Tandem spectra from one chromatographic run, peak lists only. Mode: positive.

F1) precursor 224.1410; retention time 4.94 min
58.066|42
60.081|38
79.051|31
79.059|39
93.070|280
97.969|55
98.964|28
101.950|250
119.049|70
121.066|299
137.965|28
165.056|999
166.057|83
182.962|40

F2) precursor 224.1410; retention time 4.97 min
58.065|27
79.054|54
91.054|21
93.071|349
97.969|64
101.950|298
119.050|59
121.066|270
138.974|20
141.959|42
142.980|37
165.056|999
166.056|91
182.962|28

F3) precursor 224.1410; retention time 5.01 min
60.081|29
79.055|62
91.054|33
93.070|266
97.969|48
99.969|33
101.951|263
119.050|29
121.065|378
122.070|39
141.961|56
142.977|45
165.055|999
166.059|75

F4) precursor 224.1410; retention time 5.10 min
58.065|24
79.054|69
93.070|332
97.969|55
101.951|219
119.051|39
121.065|220
122.065|32
138.969|30
141.959|34
142.976|21
165.056|999
166.059|52

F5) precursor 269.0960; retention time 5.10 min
72.045|999
72.083|209
88.023|240
137.065|162
149.134|169
155.033|513
175.014|166
204.996|172
228.045|200
228.264|209
229.095|164
229.108|162
230.130|160
252.205|212

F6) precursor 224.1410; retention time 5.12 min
58.065|31
79.055|55
93.070|326
97.970|32
101.951|211
119.050|32
119.058|26
121.065|339
122.070|36
137.964|25
142.979|36
165.056|999
166.060|133

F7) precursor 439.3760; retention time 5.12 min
109.101|135
121.103|102
123.044|102
139.039|172
189.165|196
191.178|999
203.180|584
204.186|187
205.194|300
206.197|120
217.197|102
249.186|224
393.357|146
394.353|112

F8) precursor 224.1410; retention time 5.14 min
79.055|95
93.071|359
97.970|59
101.950|261
119.048|30
120.055|33
121.066|359
137.967|36
138.967|25
141.959|27
165.055|999
166.059|89
182.960|32

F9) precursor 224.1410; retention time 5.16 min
58.065|25
60.080|30
79.055|81
80.058|23
91.054|25
93.071|297
94.073|64
97.971|63
101.951|255
119.049|60
121.065|271
142.978|22
165.055|999
166.059|115

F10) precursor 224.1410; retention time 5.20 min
79.056|48
93.071|315
94.075|31
97.970|48
101.951|295
119.047|37
121.065|232
137.966|25
138.970|26
141.934|29
141.958|43
142.976|26
165.056|999
166.059|79

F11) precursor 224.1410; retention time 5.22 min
60.080|24
79.055|51
91.053|48
93.070|331
97.970|61
101.951|263
119.048|33
121.065|293
138.973|31
141.936|25
141.958|40
142.978|40
165.055|999
166.059|119

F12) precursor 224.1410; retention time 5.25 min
60.082|36
79.056|63
91.054|31
93.070|376
94.076|38
101.950|333
119.048|43
121.065|330
137.964|29
141.935|26
142.977|42
165.055|999
166.057|102
182.957|34

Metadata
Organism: Camellia sinensis
Material: green tea
Project: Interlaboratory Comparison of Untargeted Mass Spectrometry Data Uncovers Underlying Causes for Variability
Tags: natural products, green tea, comparison
